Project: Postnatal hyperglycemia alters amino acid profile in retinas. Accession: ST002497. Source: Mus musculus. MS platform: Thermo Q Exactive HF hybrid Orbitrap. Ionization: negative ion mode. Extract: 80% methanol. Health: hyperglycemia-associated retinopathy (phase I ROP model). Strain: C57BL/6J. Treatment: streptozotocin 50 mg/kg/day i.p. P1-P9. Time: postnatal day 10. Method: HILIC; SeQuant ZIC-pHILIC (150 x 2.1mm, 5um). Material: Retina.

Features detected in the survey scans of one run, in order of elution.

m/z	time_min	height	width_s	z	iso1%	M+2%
572.0803	9.81	2.4e4	17	-	-	-
231.0109	9.81	2.2e4	29	-	-	-
224.9985	9.81	2.1e4	15	-	-	-
437.0698	9.83	6.6e4	11	1	19	-
365.0358	9.83	5.1e4	18	-	-	-
267.0247	9.83	4.1e4	11	-	-	-
357.0673	9.83	3.4e4	30	-	-	-
226.0384	9.83	2.8e4	18	-	-	-
329.1086	9.83	2.1e4	10	-	-	-
223.7976	9.83	1.9e4	18	-	-	-
315.0930	9.85	1.5e5	11	1	9	-
252.0654	9.85	9.5e4	26	1	11	-
323.0787	9.85	7.2e4	12	-	-	-
367.1050	9.85	6.3e4	15	1	17	-
257.0775	9.85	4.1e4	14	-	-	-
371.0828	9.85	3.9e4	12	-	-	-
353.0723	9.85	3.9e4	14	-	-	-
135.0562	9.85	3.1e4	13	-	-	-
214.8322	9.85	2.7e4	19	-	-	-
91.0388	9.85	2.3e4	29	-	-	-
337.0886	9.85	2.3e4	14	-	-	-
221.7998	9.85	2.1e4	16	-	-	-
322.0824	9.85	2.0e4	12	-	-	-
161.0444	9.88	6.0e4	18	-	-	-
127.8961	9.88	5.5e4	24	-	-	-
164.0376	9.88	5.3e4	15	-	-	-
145.0607	9.88	4.8e4	19	-	-	-
94.9628	9.88	3.5e4	19	-	-	-
245.1135	9.88	3.0e4	11	-	-	-
89.0081	9.88	2.6e4	17	-	-	-
157.0107	9.88	1.9e4	12	-	-	-
252.0542	9.88	1.9e4	32	-	-	-
199.0004	9.90	1.1e5	12	1	5	-
211.0386	9.90	8.4e4	23	-	-	-
113.0232	9.90	7.6e4	20	-	-	-
242.0512	9.90	5.9e4	12	-	-	-
348.0868	9.90	3.7e4	19	-	-	-
159.5413	9.90	1.9e4	12	-	-	-
125.8990	9.92	1.6e5	22	-	-	-
153.0158	9.92	6.7e4	12	-	-	-
162.9590	9.92	3.5e4	14	-	-	-
143.0338	9.92	3.3e4	19	-	-	-
188.9384	9.92	3.0e4	14	-	-	-
166.9563	9.92	2.5e4	18	-	-	-
166.9741	9.92	2.3e4	11	-	-	-
228.9309	9.92	2.3e4	7	-	-	-
194.9902	9.92	2.1e4	16	-	-	-
180.0326	9.94	2.9e4	11	-	-	-
342.0737	9.94	2.6e4	14	-	-	-
405.0961	9.94	2.4e4	14	-	-	-
184.9670	9.94	2.1e4	26	-	-	-
194.9390	9.94	2.0e4	14	-	-	-
281.0267	9.97	3.9e4	12	-	-	-
93.0177	9.97	3.4e4	22	-	-	-
122.9664	9.97	2.7e4	23	-	-	-
202.0825	9.97	2.6e4	21	-	-	-
110.9746	9.97	2.5e4	15	-	-	-
180.9253	9.99	2.6e4	10	-	-	-
217.0823	9.99	2.3e4	15	-	-	-
145.0508	10.01	2.9e4	15	-	-	-
255.8217	10.03	3.3e4	8	-	-	-
257.8188	10.03	2.6e4	11	-	-	-
176.8163	10.06	8.6e4	14	-	-	-
180.8116	10.06	3.5e4	12	-	-	-
222.7641	10.06	1.9e4	11	-	-	-
288.9086	10.06	1.8e4	28	-	-	-
178.8144	10.08	1.1e5	15	-	-	-
209.9336	10.08	2.9e4	25	-	-	-
273.1201	10.08	1.8e4	15	-	-	-
214.7823	10.10	1.8e5	15	-	-	-
140.9181	10.10	1.6e5	15	-	-	-
142.9161	10.10	1.5e5	18	-	-	-
212.7851	10.10	1.0e5	14	-	-	-
254.9329	10.10	7.4e4	14	-	-	-
161.0557	10.10	5.6e4	19	-	-	-
218.7773	10.10	4.9e4	14	-	-	-
283.0295	10.10	3.4e4	26	-	-	-
118.9506	10.10	3.1e4	20	-	-	-
220.7756	10.10	2.5e4	20	-	-	-
256.7347	10.10	2.3e4	11	-	-	-
198.8914	10.10	1.9e4	10	-	-	-
254.8815	10.12	8.5e4	15	-	-	-
260.7301	10.12	6.5e4	11	-	-	-
258.7325	10.12	6.3e4	10	-	-	-
262.7279	10.12	3.6e4	12	-	-	-
230.0662	10.12	2.5e4	13	-	-	-
222.8631	10.12	2.4e4	31	-	-	-
226.9383	10.12	2.1e4	9	-	-	-
216.7799	10.15	1.6e5	15	-	-	-
252.8836	10.15	7.8e4	15	-	-	-
271.9595	10.15	7.7e4	15	-	-	-
252.9349	10.15	6.9e4	18	-	-	-
268.9300	10.15	4.2e4	14	-	-	-
288.9562	10.15	3.9e4	15	-	-	-
290.9541	10.15	3.8e4	18	-	-	-
182.8240	10.15	2.8e4	10	-	-	-
140.8713	10.15	2.6e4	13	-	-	-
248.0538	10.15	2.2e4	17	-	-	-
429.1259	10.15	2.1e4	15	-	-	-
174.0398	10.17	1.4e5	21	1	6	-
227.0575	10.17	1.3e5	20	1	8	34
269.9616	10.17	7.9e4	14	-	-	-
136.8763	10.17	7.8e4	14	-	-	-
130.9561	10.17	7.1e4	14	-	-	-
138.8744	10.17	6.8e4	13	-	-	-
246.0568	10.17	5.7e4	17	-	-	-
372.0120	10.17	5.3e4	10	-	-	-
370.0141	10.17	5.1e4	10	-	-	-
98.9833	10.17	4.1e4	12	-	-	-
216.9916	10.17	3.6e4	15	-	-	-
464.0595	10.17	3.3e4	11	-	-	-
132.9531	10.17	3.1e4	12	-	-	-
173.8300	10.17	3.0e4	10	-	-	-
154.8797	10.17	2.3e4	16	-	-	-
100.0109	10.17	2.2e4	49	-	-	-
76.9577	10.17	2.1e4	21	-	-	-
196.8328	10.17	1.9e4	10	-	-	-
210.9309	10.20	1.4e5	25	-	-	-
174.8262	10.20	7.5e4	20	1	14	69
152.8826	10.20	7.0e4	14	-	-	-
247.0035	10.20	6.2e4	18	-	-	-
286.9116	10.20	4.2e4	22	-	-	-
462.0616	10.20	4.1e4	12	-	-	-
210.8415	10.20	4.1e4	14	-	-	-
180.9900	10.20	3.7e4	16	-	-	-
154.8679	10.20	3.2e4	12	-	-	-
112.0109	10.20	2.7e4	45	-	-	-
212.8386	10.20	2.6e4	13	-	-	-
270.7977	10.20	2.3e4	16	-	-	-
188.0667	10.20	2.3e4	27	-	-	-
280.1034	10.20	2.0e4	20	-	-	-
174.8280	10.22	1.3e5	21	-	-	-
262.9955	10.22	1.1e5	13	-	-	-
161.0081	10.22	1.1e5	16	-	-	-
418.1120	10.22	1.0e5	11	1	15	28
97.9719	10.22	8.3e4	18	-	-	-
74.9607	10.22	7.7e4	21	-	-	-
169.8325	10.22	6.6e4	20	-	-	-
330.9185	10.22	5.8e4	11	1	26	48
244.0225	10.22	5.7e4	24	-	-	-
152.8709	10.22	4.8e4	13	-	-	-
158.0326	10.22	4.3e4	14	-	-	-
312.9080	10.22	4.3e4	13	-	-	-
176.0554	10.22	4.1e4	14	-	-	-
310.9274	10.22	3.6e4	13	-	-	-
136.8608	10.22	3.5e4	21	-	-	-
308.9303	10.22	3.0e4	14	-	-	-
89.0083	10.22	2.9e4	21	-	-	-
192.0504	10.22	2.1e4	10	-	-	-
242.0334	10.24	1.7e5	13	1	8	-
136.8620	10.24	1.6e5	27	-	-	-
245.0064	10.24	1.6e5	21	-	-	-
114.0297	10.24	1.3e5	16	-	-	-
260.9975	10.24	1.1e5	12	-	-	-
351.0571	10.24	8.4e4	11	1	9	31
150.8855	10.24	6.3e4	16	-	-	-
344.0751	10.24	5.8e4	10	-	-	-
268.8006	10.24	3.3e4	16	-	-	-
246.0195	10.24	2.9e4	17	-	-	-
171.8309	10.24	2.7e4	18	-	-	-
100.9699	10.24	2.5e4	14	-	-	-
346.0721	10.24	2.3e4	10	-	-	-
266.8036	10.24	2.2e4	14	-	-	-
314.9051	10.24	1.8e4	13	-	-	-
134.8649	10.27	1.6e5	26	-	-	-
228.9289	10.27	3.4e4	18	-	-	-
136.8906	10.27	2.9e4	21	-	-	-
138.8590	10.27	2.9e4	24	-	-	-
159.0651	10.27	2.4e4	24	-	-	-
91.0387	10.27	2.0e4	6	-	-	-
193.8147	10.29	1.6e5	10	-	-	-
226.9333	10.29	1.2e5	10	-	-	-
96.9511	10.29	1.0e5	8	-	-	-
134.8935	10.29	9.2e4	18	-	-	-
98.9479	10.29	8.7e4	10	-	-	-
227.0591	10.29	8.3e4	7	-	-	-
177.8438	10.29	7.5e4	6	-	-	-
167.8356	10.29	7.1e4	21	-	-	-
179.8408	10.29	7.0e4	10	-	-	-
285.0451	10.29	5.2e4	14	-	-	-
366.0569	10.29	3.8e4	12	-	-	-
82.9529	10.29	3.3e4	8	-	-	-
89.0079	10.29	3.2e4	11	-	-	-
204.0038	10.29	2.8e4	11	-	-	-
238.0498	10.29	2.5e4	42	-	-	-
259.1044	10.29	2.2e4	41	-	-	-
140.0089	10.29	1.9e4	6	-	-	-
274.9808	10.29	1.9e4	6	-	-	-
228.9311	10.32	4.2e4	27	-	-	-
227.0553	10.32	3.5e4	17	-	-	-
274.9508	10.32	2.6e4	11	-	-	-
321.0011	10.32	2.3e4	18	-	-	-
319.0045	10.32	2.0e4	22	-	-	-
288.1198	10.34	1.8e5	18	1	12	-
214.9947	10.34	1.6e5	13	-	-	-
185.0116	10.34	5.5e4	13	-	-	-
216.9917	10.34	4.6e4	10	-	-	-
281.0268	10.34	4.5e4	18	-	-	-
371.1364	10.34	4.4e4	10	-	-	-
93.0177	10.34	3.3e4	18	-	-	-
381.0843	10.34	2.3e4	11	-	-	-
91.0388	10.34	2.1e4	10	-	-	-
175.0714	10.36	2.6e4	15	-	-	-
165.0329	10.36	2.5e4	14	-	-	-
236.9766	10.36	2.4e4	9	-	-	-
94.9918	10.38	1.9e4	106	-	-	-
97.0031	10.41	1.2e5	17	-	-	-
337.0624	10.41	4.0e4	10	-	-	-
94.9630	10.41	2.8e4	10	-	-	-
89.0083	10.41	2.5e4	8	-	-	-
168.0268	10.41	2.2e4	17	-	-	-
315.0805	10.41	1.9e4	11	-	-	-
90.9702	10.43	8.2e4	158	-	-	-
256.0492	10.43	8.2e4	42	-	-	-
179.0177	10.43	6.7e4	14	-	-	-
203.0529	10.43	6.3e4	11	-	-	-
191.0665	10.43	3.8e4	21	-	-	-
241.0186	10.43	3.7e4	12	-	-	-
118.9171	10.43	2.7e4	10	-	-	-
664.1184	10.43	2.2e4	19	-	-	-
219.0106	10.43	2.2e4	12	-	-	-
125.8990	10.45	1.7e5	28	-	-	-
93.0177	10.45	3.5e4	28	-	-	-
284.9826	10.45	2.8e4	8	-	-	-
166.9563	10.45	2.6e4	16	-	-	-
263.0704	10.45	2.6e4	20	-	-	-
206.0484	10.45	2.5e4	7	-	-	-
243.0457	10.45	1.9e4	10	-	-	-
127.8961	10.48	6.1e4	53	-	-	-
154.9463	10.48	1.9e4	16	-	-	-
172.9570	10.50	1.6e5	17	-	-	-
239.1144	10.50	8.9e4	14	1	9	-
211.0006	10.50	5.2e4	13	-	-	-
195.1004	10.50	3.8e4	6	-	-	-
195.0021	10.50	3.3e4	7	-	-	-
344.1097	10.50	3.0e4	14	-	-	-
223.7977	10.50	2.7e4	21	-	-	-
355.0880	10.50	2.2e4	10	-	-	-
184.9670	10.50	1.9e4	17	-	-	-
154.0264	10.52	4.7e4	14	-	-	-
162.9590	10.52	4.1e4	13	-	-	-
364.0520	10.52	4.0e4	19	-	-	-
122.9664	10.52	3.0e4	16	-	-	-
221.7999	10.52	2.7e4	22	-	-	-
177.0394	10.52	2.0e4	22	-	-	-
299.0010	10.52	1.9e4	11	-	-	-
83.0126	10.55	6.4e4	52	-	-	-
211.0830	10.55	4.1e4	19	-	-	-
188.9384	10.55	3.7e4	11	-	-	-
217.0322	10.55	2.6e4	10	-	-	-
256.9911	10.55	2.1e4	16	-	-	-
413.0933	10.55	2.0e4	13	-	-	-
365.0358	10.57	1.8e5	21	1	12	-
206.0484	10.57	4.5e4	14	-	-	-
435.1352	10.57	3.5e4	11	-	-	-
431.1038	10.57	2.8e4	16	-	-	-
382.0627	10.57	2.3e4	24	-	-	-
205.8317	10.57	2.1e4	21	-	-	-
91.0388	10.57	1.9e4	8	-	-	-
203.0100	10.57	1.9e4	13	-	-	-
239.0767	10.60	1.1e5	22	1	11	-
375.1142	10.60	2.0e4	18	-	-	-
405.1249	10.60	1.9e4	14	-	-	-
130.0609	10.62	1.4e5	4	-	-	-
116.9273	10.62	3.7e4	21	-	-	-
153.0158	10.62	3.1e4	15	-	-	-
253.0309	10.62	2.2e4	23	-	-	-
212.8342	10.64	5.8e4	28	-	-	-
94.9624	10.64	3.3e4	21	-	-	-
302.0725	10.64	2.9e4	19	-	-	-
189.0395	10.64	1.8e4	23	-	-	-
357.0673	10.67	1.7e5	14	1	14	-
85.0283	10.67	1.6e5	82	1	4	-
353.0723	10.67	1.2e5	17	1	13	-
381.0309	10.67	9.2e4	18	1	15	-
254.6973	10.67	7.1e4	13	3	38	-
141.0158	10.67	5.3e4	15	-	-	-
368.0374	10.67	5.1e4	14	-	-	-
149.0444	10.67	4.6e4	24	-	-	-
272.0229	10.67	2.8e4	11	-	-	-
421.1130	10.67	2.4e4	12	-	-	-
91.0387	10.67	2.2e4	12	-	-	-
370.0989	10.67	2.0e4	15	-	-	-
401.0570	10.69	1.4e5	18	1	13	-
282.0650	10.69	1.2e5	23	1	10	-
373.0556	10.69	7.9e4	15	1	11	-
766.1086	10.69	6.3e4	15	1	38	-
359.1193	10.69	6.3e4	12	-	-	-
538.0827	10.69	5.2e4	10	-	-	-
218.0775	10.69	5.0e4	18	-	-	-
353.0894	10.69	4.6e4	12	-	-	-
526.1194	10.69	4.6e4	12	-	-	-
371.0830	10.69	3.4e4	17	-	-	-
474.0923	10.69	3.1e4	14	-	-	-
203.8335	10.69	2.2e4	24	-	-	-
218.0298	10.69	1.9e4	52	-	-	-
107.0351	10.73	1.5e5	7	-	-	-
192.0222	10.73	7.4e4	54	-	-	-
358.1353	10.73	4.6e4	12	-	-	-
132.0555	10.73	4.4e4	9	-	-	-
204.0327	10.73	4.4e4	20	-	-	-
212.0645	10.73	3.5e4	9	-	-	-
283.0295	10.73	2.4e4	17	-	-	-
110.0347	10.73	2.2e4	10	-	-	-
229.1299	10.73	1.9e4	14	-	-	-
424.0327	10.73	1.9e4	11	-	-	-
157.0497	10.73	1.8e4	21	-	-	-
206.0298	10.75	1.8e5	31	-	-	-
119.0338	10.75	1.1e5	28	-	-	-
242.0512	10.75	9.3e4	14	-	-	-
307.1143	10.75	8.0e4	17	1	19	-
379.0687	10.75	5.6e4	14	-	-	-
486.0559	10.75	4.6e4	13	1	29	-
338.0727	10.75	3.4e4	11	-	-	-
499.1073	10.75	3.2e4	14	-	-	-
383.1002	10.75	3.1e4	17	-	-	-
232.0820	10.75	2.9e4	14	-	-	-
220.0278	10.75	2.3e4	11	-	-	-
228.0636	10.75	2.3e4	15	-	-	-
396.0605	10.75	2.2e4	17	-	-	-
193.0344	10.75	1.9e4	18	-	-	-
176.0554	10.75	1.9e4	15	-	-	-
272.0442	10.75	1.9e4	21	-	-	-
202.0712	10.78	1.9e5	14	1	10	-
236.0042	10.78	1.0e5	21	-	-	-
309.1089	10.78	9.9e4	18	-	-	-
366.1086	10.78	9.3e4	12	-	-	-
143.0338	10.78	8.3e4	19	-	-	-
427.1262	10.78	8.2e4	13	1	19	-
271.1021	10.78	5.9e4	12	-	-	-
131.0530	10.78	4.8e4	8	-	-	-
87.0440	10.78	4.3e4	20	-	-	-
347.0525	10.78	3.5e4	13	-	-	-
94.9960	10.78	3.2e4	20	-	-	-
89.0383	10.78	2.9e4	33	-	-	-
603.1587	10.78	2.3e4	10	-	-	-
311.0979	10.78	1.9e4	19	-	-	-
125.8991	10.80	1.7e5	20	-	-	-
74.0235	10.80	1.1e5	15	-	-	-
303.1245	10.80	8.4e4	12	-	-	-
131.0338	10.80	7.6e4	23	-	-	-
107.9329	10.80	7.4e4	51	-	-	-
306.0998	10.80	4.8e4	11	-	-	-
214.8322	10.80	3.9e4	33	-	-	-
134.0459	10.80	3.8e4	27	-	-	-
322.0778	10.80	3.2e4	11	-	-	-
477.1250	10.80	2.7e4	11	-	-	-
394.1465	10.80	2.4e4	11	-	-	-
257.0985	10.80	2.4e4	15	-	-	-
426.1301	10.80	2.2e4	14	-	-	-
454.2408	10.80	1.8e4	7	-	-	-
309.0937	10.83	1.4e5	14	-	-	-
315.0881	10.83	1.3e5	14	-	-	-
168.0421	10.83	5.7e4	20	-	-	-
226.0478	10.83	4.5e4	14	-	-	-
355.1000	10.83	4.0e4	14	-	-	-
304.0672	10.83	3.5e4	14	-	-	-
141.9792	10.83	3.0e4	15	-	-	-
466.2040	10.83	3.0e4	12	-	-	-
173.0445	10.83	2.7e4	20	-	-	-
230.0662	10.83	2.1e4	12	-	-	-
192.9874	10.83	2.0e4	19	-	-	-
436.1578	10.83	2.0e4	15	-	-	-
119.0467	10.83	2.0e4	7	-	-	-
249.1199	10.83	2.0e4	9	-	-	-
608.1954	10.83	1.9e4	14	-	-	-
311.1095	10.83	1.9e4	8	-	-	-
231.0980	10.85	1.0e5	22	-	-	-
357.0461	10.85	7.4e4	18	-	-	-
297.0774	10.85	5.3e4	12	-	-	-
78.9578	10.85	4.9e4	12	-	-	-
202.0824	10.85	3.8e4	21	-	-	-
124.9998	10.85	3.7e4	14	-	-	-
448.1940	10.85	2.5e4	6	-	-	-
343.1365	10.85	2.5e4	10	-	-	-
72.0079	10.85	2.2e4	20	-	-	-
152.9947	10.85	2.1e4	15	-	-	-
274.1770	10.88	7.7e4	17	-	-	-
241.0715	10.88	4.1e4	15	-	-	-
118.0734	10.88	4.0e4	6	-	-	-
137.0344	10.88	2.2e4	6	-	-	-
88.0840	10.90	6.8e4	10	-	-	-
131.0450	10.90	6.6e4	17	-	-	-
242.0794	10.90	4.4e4	11	-	-	-
93.0446	10.90	4.3e4	19	-	-	-
309.1313	10.90	3.1e4	9	-	-	-
345.1042	10.90	2.3e4	19	-	-	-
302.0685	10.90	1.9e4	7	-	-	-
114.9351	10.92	1.9e5	53	-	-	-
304.0783	10.92	1.3e5	21	1	10	-
125.8979	10.92	1.1e5	16	-	-	-
518.2344	10.92	5.8e4	11	-	-	-
155.0581	10.92	5.3e4	18	-	-	-
337.0896	10.92	4.2e4	14	-	-	-
411.1647	10.92	3.2e4	13	-	-	-
307.0668	10.92	2.8e4	15	-	-	-
443.1405	10.92	2.7e4	9	-	-	-
339.0353	10.92	2.4e4	12	-	-	-
305.0623	10.92	2.3e4	8	-	-	-
442.1673	10.92	2.2e4	10	-	-	-
